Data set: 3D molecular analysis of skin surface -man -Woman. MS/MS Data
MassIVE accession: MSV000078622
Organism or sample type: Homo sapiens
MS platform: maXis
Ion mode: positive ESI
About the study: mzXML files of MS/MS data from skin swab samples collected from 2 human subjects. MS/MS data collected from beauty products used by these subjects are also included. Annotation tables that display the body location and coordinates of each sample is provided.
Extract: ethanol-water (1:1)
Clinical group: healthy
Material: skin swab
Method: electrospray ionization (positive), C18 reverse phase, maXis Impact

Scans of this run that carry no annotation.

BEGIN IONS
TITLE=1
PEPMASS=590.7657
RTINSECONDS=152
299.155 25
312.149 28
321.679 27
351.144 30
548.109 25
570.687 27
587.081 26
588.630 27
588.954 30
590.761 100
END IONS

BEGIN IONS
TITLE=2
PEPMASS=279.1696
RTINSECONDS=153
81.887 54
158.963 64
166.077 54
171.119 75
233.153 100
242.142 54
243.155 62
268.149 56
277.116 55
279.169 54
END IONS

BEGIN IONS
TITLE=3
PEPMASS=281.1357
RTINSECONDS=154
116.038 57
182.092 67
208.024 58
212.109 53
221.038 53
242.077 53
245.099 53
265.131 100
266.145 59
279.138 59
END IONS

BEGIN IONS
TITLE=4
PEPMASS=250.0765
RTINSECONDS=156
96.036 85
110.979 79
152.079 80
161.075 100
173.147 84
185.053 79
216.139 72
230.049 85
230.130 79
233.083 82
END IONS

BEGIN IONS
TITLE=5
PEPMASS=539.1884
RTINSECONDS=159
204.119 26
226.123 27
227.094 24
251.152 27
337.078 30
397.716 30
460.754 26
519.243 27
535.632 29
539.189 100
END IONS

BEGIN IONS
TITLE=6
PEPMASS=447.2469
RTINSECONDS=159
169.099 45
180.183 50
213.122 59
245.185 70
253.114 50
285.161 51
298.142 100
316.148 85
326.249 51
429.227 65
END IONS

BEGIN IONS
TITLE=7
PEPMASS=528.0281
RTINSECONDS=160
272.107 74
279.169 83
317.134 100
347.072 78
480.426 78
523.520 77
524.513 94
525.028 94
525.278 87
526.269 77
END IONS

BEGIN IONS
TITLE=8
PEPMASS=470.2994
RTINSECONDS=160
123.090 28
181.041 28
196.127 27
229.157 100
235.035 26
307.127 25
318.077 25
439.050 35
442.250 31
468.656 41
END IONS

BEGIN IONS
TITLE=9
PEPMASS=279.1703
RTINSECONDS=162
103.052 71
111.082 100
115.051 66
120.081 77
205.002 83
207.055 63
225.110 71
225.140 63
277.095 68
277.115 83
END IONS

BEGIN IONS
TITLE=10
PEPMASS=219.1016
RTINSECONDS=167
145.033 22
159.078 20
159.109 20
169.096 20
174.070 23
186.067 20
189.089 36
201.091 20
217.105 86
219.100 100
END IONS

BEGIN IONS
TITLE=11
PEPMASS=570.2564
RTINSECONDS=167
80.921 55
137.057 63
170.089 60
189.085 76
219.101 90
237.111 100
280.112 62
423.044 62
526.538 63
563.289 60
END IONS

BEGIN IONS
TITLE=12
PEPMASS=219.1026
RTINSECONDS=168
129.067 42
129.955 42
131.005 100
174.060 46
185.226 67
189.084 59
191.068 48
201.090 41
217.079 43
217.104 44
END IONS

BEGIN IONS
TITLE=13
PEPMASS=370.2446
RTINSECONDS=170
154.088 55
161.093 61
177.116 57
313.180 80
327.235 53
338.168 62
339.106 58
354.221 58
368.232 56
370.241 100
END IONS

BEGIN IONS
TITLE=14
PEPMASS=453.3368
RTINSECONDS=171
87.124 47
157.062 43
181.047 67
233.107 43
274.066 52
343.190 47
347.153 74
421.184 100
451.216 45
453.337 44
END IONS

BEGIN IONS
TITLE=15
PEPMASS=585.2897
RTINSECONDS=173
181.041 14
307.169 13
325.200 15
331.157 15
480.151 18
480.273 14
533.621 15
555.738 13
581.860 15
585.285 100
END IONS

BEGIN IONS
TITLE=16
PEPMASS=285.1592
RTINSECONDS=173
123.043 33
144.076 33
184.101 25
188.100 24
219.198 24
243.242 29
268.044 29
274.179 31
275.059 29
283.148 100
END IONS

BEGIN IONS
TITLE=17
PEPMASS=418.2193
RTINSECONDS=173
156.078 47
160.135 100
241.083 53
259.094 78
284.107 43
307.071 46
327.112 42
329.193 42
379.061 44
416.268 45
END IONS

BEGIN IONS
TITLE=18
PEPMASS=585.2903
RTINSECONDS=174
186.086 9
199.058 10
250.115 8
292.051 8
361.125 9
388.193 10
415.059 8
494.269 10
583.292 9
585.284 100
END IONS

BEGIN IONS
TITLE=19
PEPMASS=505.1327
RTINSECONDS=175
181.055 17
209.153 18
291.083 10
295.175 11
306.040 11
360.082 11
443.160 23
494.150 11
500.349 11
505.130 100
END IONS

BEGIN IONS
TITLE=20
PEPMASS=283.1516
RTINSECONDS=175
110.977 57
125.948 57
133.083 48
155.103 45
223.133 100
226.123 59
227.103 50
239.015 55
265.104 46
283.154 59
END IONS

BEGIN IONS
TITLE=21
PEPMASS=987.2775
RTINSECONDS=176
206.137 30
267.016 32
365.191 35
475.110 30
505.122 100
506.117 41
597.032 32
692.856 42
809.827 33
936.885 30
END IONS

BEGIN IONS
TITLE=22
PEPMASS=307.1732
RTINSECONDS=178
111.956 29
122.078 34
166.087 100
177.111 70
186.964 28
188.107 53
199.124 29
254.138 30
283.091 46
305.143 28
END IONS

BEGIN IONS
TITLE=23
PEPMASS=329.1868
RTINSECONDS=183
133.086 33
155.100 31
166.091 35
177.112 45
188.104 21
199.125 28
210.115 19
318.196 54
318.698 51
329.188 100
END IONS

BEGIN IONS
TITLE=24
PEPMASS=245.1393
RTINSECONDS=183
123.081 14
126.090 23
171.102 43
171.147 15
189.106 15
198.138 14
213.046 14
227.129 42
231.061 14
245.137 100
END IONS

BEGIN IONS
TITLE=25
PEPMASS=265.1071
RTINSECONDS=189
99.112 28
109.094 29
139.120 28
173.058 30
174.063 42
191.073 30
205.085 100
217.103 34
231.103 28
263.129 44
END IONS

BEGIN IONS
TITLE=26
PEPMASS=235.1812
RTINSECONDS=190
119.083 34
145.069 64
146.969 33
151.069 33
160.124 33
161.065 36
175.148 92
176.166 42
194.128 42
235.180 100
END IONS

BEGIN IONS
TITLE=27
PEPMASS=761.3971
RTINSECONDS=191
75.928 22
137.062 27
159.073 21
181.050 21
250.093 23
269.098 24
407.938 23
416.150 25
435.143 23
761.396 100
END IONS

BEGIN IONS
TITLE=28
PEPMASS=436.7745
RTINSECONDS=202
133.117 42
177.158 53
188.154 33
221.193 60
232.187 43
237.178 33
251.732 43
406.362 50
428.371 100
428.877 70
END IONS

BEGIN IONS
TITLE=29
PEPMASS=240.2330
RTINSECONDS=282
95.083 13
98.040 14
126.046 14
130.996 16
177.166 15
191.134 23
200.130 19
211.098 14
223.170 15
240.232 100
END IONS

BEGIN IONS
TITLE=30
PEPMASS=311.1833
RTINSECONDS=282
100.992 42
131.034 42
152.040 50
153.094 45
212.997 43
217.129 63
221.034 52
253.884 46
294.212 51
311.182 100
END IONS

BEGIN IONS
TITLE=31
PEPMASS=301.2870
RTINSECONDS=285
123.118 41
135.964 41
138.883 37
149.032 40
188.223 39
227.094 37
240.234 100
270.167 38
299.181 90
299.258 44
END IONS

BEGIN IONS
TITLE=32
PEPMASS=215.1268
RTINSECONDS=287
105.054 92
116.115 78
131.068 90
142.114 100
166.991 80
167.073 100
172.150 76
174.990 63
179.086 86
213.133 73
END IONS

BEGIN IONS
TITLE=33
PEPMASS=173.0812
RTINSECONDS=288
112.029 53
113.020 43
119.091 51
130.964 36
139.968 36
155.964 37
156.098 35
171.105 44
171.201 45
173.079 100
END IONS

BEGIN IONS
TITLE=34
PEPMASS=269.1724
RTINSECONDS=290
99.081 39
129.902 54
146.870 41
149.100 33
177.001 32
207.055 38
223.130 80
229.210 31
267.155 92
269.170 100
END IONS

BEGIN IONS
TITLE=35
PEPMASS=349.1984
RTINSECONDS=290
157.966 32
197.101 38
257.059 35
269.706 32
297.151 29
331.153 31
331.198 29
347.179 59
347.324 29
349.197 100
END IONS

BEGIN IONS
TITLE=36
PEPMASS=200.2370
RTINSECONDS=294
98.891 11
128.062 33
200.237 100
END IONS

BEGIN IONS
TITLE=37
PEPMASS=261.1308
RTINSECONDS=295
113.963 67
132.047 100
146.128 90
147.099 86
214.076 90
221.038 90
234.111 98
235.087 76
255.235 80
259.067 71
END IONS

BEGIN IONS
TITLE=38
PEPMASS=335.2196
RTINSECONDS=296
149.136 14
158.107 12
182.993 13
229.090 13
234.035 16
287.148 14
307.152 15
309.203 12
333.203 21
335.220 100
END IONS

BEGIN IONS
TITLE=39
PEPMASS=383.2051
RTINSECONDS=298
201.097 29
238.136 31
263.157 33
274.054 29
274.179 31
298.205 35
363.247 35
381.145 30
381.274 30
383.203 100
END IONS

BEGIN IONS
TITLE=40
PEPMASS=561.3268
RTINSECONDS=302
146.075 42
177.108 57
373.222 57
374.220 55
387.237 53
415.228 57
502.239 45
543.317 48
548.807 48
561.332 100
END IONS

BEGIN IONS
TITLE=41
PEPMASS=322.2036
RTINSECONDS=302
91.919 28
115.058 26
119.983 28
140.038 100
141.036 45
142.036 42
151.050 28
233.059 30
265.243 28
282.131 28
END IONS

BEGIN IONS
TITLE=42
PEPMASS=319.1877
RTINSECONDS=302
140.035 34
171.105 36
226.965 37
246.084 33
265.205 31
268.071 38
279.244 37
303.187 33
310.376 32
319.185 100
END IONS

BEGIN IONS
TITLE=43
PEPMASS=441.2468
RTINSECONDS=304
188.106 9
295.185 9
299.123 9
307.159 9
322.225 10
362.204 9
373.229 11
422.213 10
439.260 9
441.243 100
END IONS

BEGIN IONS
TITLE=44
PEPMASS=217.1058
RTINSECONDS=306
103.848 18
141.087 21
177.951 25
215.099 27
215.257 21
217.106 100
END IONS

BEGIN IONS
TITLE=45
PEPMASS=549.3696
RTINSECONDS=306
250.818 36
381.021 32
435.742 33
448.740 35
470.019 52
472.114 33
546.266 41
547.353 100
547.839 40
549.369 91
END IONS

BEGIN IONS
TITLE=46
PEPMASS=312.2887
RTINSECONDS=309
97.067 88
129.067 85
155.177 92
157.084 80
161.093 90
203.023 81
218.989 80
238.068 81
254.251 100
277.229 95
END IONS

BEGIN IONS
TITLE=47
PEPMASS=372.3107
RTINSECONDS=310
118.865 16
221.029 14
245.180 13
250.093 15
253.212 21
254.249 22
279.244 14
313.209 54
314.219 18
372.307 100
END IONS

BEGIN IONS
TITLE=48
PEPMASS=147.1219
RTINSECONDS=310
90.008 39
104.008 40
120.107 61
121.964 40
122.017 56
129.119 56
133.957 100
138.122 69
141.141 56
142.121 48
END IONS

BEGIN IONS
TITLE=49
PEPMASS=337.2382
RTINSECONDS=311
169.021 82
171.027 71
199.132 71
244.993 100
276.163 63
277.182 66
296.140 75
299.096 91
335.167 64
335.221 95
END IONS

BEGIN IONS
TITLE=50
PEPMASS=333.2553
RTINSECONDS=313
95.085 83
98.986 86
111.096 81
124.083 86
147.116 83
149.051 83
207.760 100
290.245 90
290.268 95
331.182 81
END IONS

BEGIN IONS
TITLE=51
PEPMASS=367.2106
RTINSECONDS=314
121.097 14
130.993 14
227.169 13
235.145 13
272.054 15
305.024 13
320.135 18
365.138 21
365.228 19
367.206 100
END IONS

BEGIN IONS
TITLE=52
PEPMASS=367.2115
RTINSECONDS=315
157.159 44
183.034 35
197.014 37
213.872 33
266.912 33
268.265 100
307.215 43
365.203 56
365.228 53
365.255 47
END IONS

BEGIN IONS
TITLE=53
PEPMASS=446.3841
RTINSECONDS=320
91.051 25
98.891 23
202.958 23
255.230 60
257.145 22
352.174 23
365.698 23
377.196 26
444.364 51
446.385 100
END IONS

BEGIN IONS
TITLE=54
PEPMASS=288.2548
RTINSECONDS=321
146.114 58
174.173 68
193.995 100
242.111 65
247.010 56
268.259 81
269.268 97
270.278 88
271.273 55
273.215 62
END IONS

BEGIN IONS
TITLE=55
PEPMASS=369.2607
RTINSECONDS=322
177.121 13
268.262 100
269.266 25
292.157 15
312.068 12
318.070 15
318.137 12
321.101 12
367.115 13
367.239 17
END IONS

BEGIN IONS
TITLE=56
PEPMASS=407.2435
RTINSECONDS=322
177.018 87
181.942 96
207.181 83
262.251 83
305.971 83
309.206 94
339.117 89
340.210 89
351.688 92
365.290 100
END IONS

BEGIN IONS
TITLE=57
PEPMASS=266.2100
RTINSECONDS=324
112.990 16
141.089 14
160.054 21
177.004 16
179.052 15
187.233 15
204.907 14
220.917 19
255.231 18
266.207 100
END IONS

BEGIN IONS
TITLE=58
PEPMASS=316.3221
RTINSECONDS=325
151.111 13
165.121 11
194.913 11
201.201 13
203.060 11
223.048 12
299.364 11
308.150 13
314.315 18
316.319 100
END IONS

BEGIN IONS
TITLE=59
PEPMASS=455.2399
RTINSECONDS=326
185.091 16
233.137 14
247.037 15
259.159 14
265.156 14
362.878 17
377.319 16
452.244 15
453.249 17
455.239 100
END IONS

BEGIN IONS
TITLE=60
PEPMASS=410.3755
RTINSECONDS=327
109.931 19
119.082 20
235.169 18
236.238 23
251.165 19
306.005 21
327.660 19
346.130 18
376.324 27
410.373 100
END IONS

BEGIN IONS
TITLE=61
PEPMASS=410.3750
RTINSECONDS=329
107.974 81
124.119 85
164.151 95
207.064 90
221.186 79
348.000 100
362.212 79
365.165 88
408.229 100
408.313 81
END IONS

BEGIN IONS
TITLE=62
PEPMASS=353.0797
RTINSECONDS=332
121.097 61
218.174 63
231.028 55
238.157 70
296.154 66
333.213 63
334.209 59
337.232 51
351.216 82
351.283 100
END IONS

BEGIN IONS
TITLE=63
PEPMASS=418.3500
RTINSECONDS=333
207.073 100
293.165 66
311.123 63
326.278 64
331.005 77
345.132 73
388.767 90
399.963 64
411.725 84
416.374 66
END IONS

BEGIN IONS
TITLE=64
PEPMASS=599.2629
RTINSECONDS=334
124.081 58
142.929 48
162.029 48
168.109 53
210.113 100
221.130 49
265.147 49
311.125 67
595.574 63
597.397 48
END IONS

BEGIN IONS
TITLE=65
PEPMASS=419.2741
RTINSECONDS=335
135.001 59
139.047 59
211.197 56
266.029 56
320.139 51
337.108 59
399.167 50
402.274 60
417.254 91
419.275 100
END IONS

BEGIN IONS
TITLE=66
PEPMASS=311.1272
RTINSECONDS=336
97.969 47
110.958 46
142.939 100
155.140 56
268.788 58
296.130 47
305.167 54
309.142 57
309.174 56
309.210 42
END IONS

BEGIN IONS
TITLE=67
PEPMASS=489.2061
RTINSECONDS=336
121.100 33
228.968 58
313.082 44
397.154 100
398.164 52
400.170 39
401.162 35
415.161 58
416.174 37
426.198 34
END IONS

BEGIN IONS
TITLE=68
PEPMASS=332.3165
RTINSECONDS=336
99.079 21
135.001 22
157.060 24
175.101 20
227.055 21
290.154 23
315.305 30
316.202 21
330.187 22
332.312 100
END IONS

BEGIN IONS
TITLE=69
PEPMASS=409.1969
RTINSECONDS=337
92.057 65
233.117 59
295.185 57
321.162 56
376.335 61
383.690 83
390.204 65
393.288 63
407.244 59
409.196 100
END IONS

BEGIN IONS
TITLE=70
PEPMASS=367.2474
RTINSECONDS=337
155.177 48
205.130 43
207.144 44
217.898 40
237.261 50
308.185 50
342.015 45
364.196 43
365.161 44
365.192 100
END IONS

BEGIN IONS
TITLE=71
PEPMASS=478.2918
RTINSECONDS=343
198.046 25
200.975 27
214.988 24
243.155 27
266.106 25
293.233 26
389.076 28
475.291 25
476.269 25
478.291 100
END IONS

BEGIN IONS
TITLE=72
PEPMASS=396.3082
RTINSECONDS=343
188.100 80
213.147 60
281.246 76
288.204 74
337.269 61
346.145 77
351.214 76
353.197 70
379.318 73
396.313 100
END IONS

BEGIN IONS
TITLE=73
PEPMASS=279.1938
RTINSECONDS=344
151.003 24
161.098 41
178.977 31
187.040 26
213.124 30
221.153 26
263.125 33
268.146 29
277.143 25
279.197 100
END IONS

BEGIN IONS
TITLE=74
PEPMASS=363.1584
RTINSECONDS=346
180.092 17
194.084 12
208.059 14
249.153 18
250.068 16
283.219 17
326.134 18
343.304 14
361.235 13
363.156 100
END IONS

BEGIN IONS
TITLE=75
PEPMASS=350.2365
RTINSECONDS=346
109.858 28
140.036 100
160.131 27
181.057 25
233.180 25
269.291 23
275.158 22
291.192 27
332.904 28
350.237 39
END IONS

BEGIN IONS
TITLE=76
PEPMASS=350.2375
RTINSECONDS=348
140.039 100
142.039 40
160.133 46
161.063 36
218.169 66
222.025 35
279.068 43
295.199 36
295.223 50
347.996 38
END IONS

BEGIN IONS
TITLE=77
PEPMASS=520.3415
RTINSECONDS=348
183.845 29
184.075 43
212.132 36
254.926 31
271.264 29
464.140 29
464.269 36
517.364 33
518.300 32
520.334 100
END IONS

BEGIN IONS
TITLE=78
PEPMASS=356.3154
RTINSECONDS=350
133.106 51
134.998 41
265.222 48
294.206 52
295.226 53
297.124 42
313.194 53
328.172 53
340.279 71
356.314 100
END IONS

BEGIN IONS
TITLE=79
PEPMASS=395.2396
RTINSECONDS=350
116.959 30
191.027 34
296.292 100
310.162 31
347.205 32
347.676 32
361.050 31
372.180 36
386.752 34
393.201 31
END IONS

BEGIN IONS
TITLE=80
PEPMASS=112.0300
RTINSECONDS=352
87.958 100
END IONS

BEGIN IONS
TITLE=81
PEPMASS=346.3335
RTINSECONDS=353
93.880 59
191.107 45
255.221 58
287.020 49
287.128 67
288.718 47
289.144 54
289.182 53
328.315 100
329.328 47
END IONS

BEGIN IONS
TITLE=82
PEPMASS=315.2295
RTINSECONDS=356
149.061 74
161.088 81
179.182 53
211.072 69
227.196 55
240.843 52
288.157 66
298.301 100
312.740 74
313.677 60
END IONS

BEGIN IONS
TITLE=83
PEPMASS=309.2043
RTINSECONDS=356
116.985 43
137.127 45
153.086 37
163.077 40
165.086 37
245.189 37
249.081 38
268.156 52
291.197 100
293.195 48
END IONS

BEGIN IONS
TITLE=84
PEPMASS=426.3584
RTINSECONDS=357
130.000 16
202.972 14
276.819 14
307.259 29
333.101 13
356.159 14
361.217 17
364.154 14
378.136 15
426.358 100
END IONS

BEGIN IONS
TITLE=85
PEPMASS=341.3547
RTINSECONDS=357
105.035 16
106.052 12
240.229 11
250.954 12
296.293 28
307.184 12
321.280 12
323.127 10
339.266 16
341.351 100
END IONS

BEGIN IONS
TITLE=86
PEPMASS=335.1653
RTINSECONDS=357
98.136 49
115.039 47
191.134 39
237.145 41
253.212 100
267.163 50
271.064 36
291.206 50
312.663 49
318.233 35
END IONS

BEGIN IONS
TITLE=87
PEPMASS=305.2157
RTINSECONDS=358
110.117 82
123.068 62
197.246 85
241.195 68
243.177 55
244.990 55
261.185 65
287.131 61
287.199 63
303.144 100
END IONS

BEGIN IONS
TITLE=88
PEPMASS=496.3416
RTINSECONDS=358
104.112 23
155.101 27
177.111 29
188.103 24
210.117 24
238.041 29
293.213 39
383.262 27
457.139 23
496.336 100
END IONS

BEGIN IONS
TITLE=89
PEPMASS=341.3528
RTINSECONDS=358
117.065 10
145.105 13
183.098 10
191.109 10
198.083 10
241.235 11
296.300 12
325.147 12
339.251 12
341.355 100
END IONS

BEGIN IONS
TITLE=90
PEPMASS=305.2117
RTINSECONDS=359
116.106 69
119.017 97
123.081 69
128.067 100
133.100 80
193.123 69
205.210 76
219.166 80
287.202 73
305.212 78
END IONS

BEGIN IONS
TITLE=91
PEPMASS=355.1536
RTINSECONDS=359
212.199 8
269.247 19
286.154 8
305.209 8
313.181 14
314.179 10
338.330 11
353.192 8
353.298 46
355.153 100
END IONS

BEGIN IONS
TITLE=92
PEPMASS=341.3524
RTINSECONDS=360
109.144 15
133.100 13
221.023 16
255.234 15
263.164 15
269.137 13
296.297 27
300.119 13
325.154 14
341.353 100
END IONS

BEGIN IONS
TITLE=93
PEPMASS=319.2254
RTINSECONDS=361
106.087 38
112.023 39
160.127 29
161.141 27
267.114 31
301.144 28
301.212 39
317.084 30
317.212 27
319.224 100
END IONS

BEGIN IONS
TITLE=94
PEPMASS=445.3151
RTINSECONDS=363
111.120 12
197.221 14
259.157 12
283.270 14
356.151 12
369.222 12
385.239 12
443.239 14
443.272 12
445.316 100
END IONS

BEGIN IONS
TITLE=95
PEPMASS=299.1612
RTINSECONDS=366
121.095 17
131.007 20
157.017 17
171.056 16
222.992 19
237.025 14
244.206 14
297.296 15
297.347 17
299.163 100
END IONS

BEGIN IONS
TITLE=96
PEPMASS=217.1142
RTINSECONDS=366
105.037 93
161.124 100
169.143 100
177.002 74
185.086 79
215.081 86
END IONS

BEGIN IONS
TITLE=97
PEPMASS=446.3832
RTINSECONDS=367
85.100 32
131.066 31
150.029 38
283.239 35
327.228 35
357.145 47
394.153 43
399.059 35
421.265 39
446.384 100
END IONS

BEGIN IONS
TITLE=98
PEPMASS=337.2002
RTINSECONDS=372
95.083 42
192.079 53
210.122 60
238.028 37
246.228 35
278.991 37
295.185 37
299.158 46
319.178 42
335.218 100
END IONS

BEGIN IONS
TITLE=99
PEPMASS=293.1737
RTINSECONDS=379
126.124 8
142.119 14
159.117 8
160.132 100
161.136 15
163.111 9
179.145 9
275.195 10
277.216 20
293.172 12
END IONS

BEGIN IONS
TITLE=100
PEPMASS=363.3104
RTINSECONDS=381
115.079 30
119.058 23
142.086 21
164.083 23
195.124 48
257.249 22
299.114 23
326.228 26
327.671 26
363.305 100
END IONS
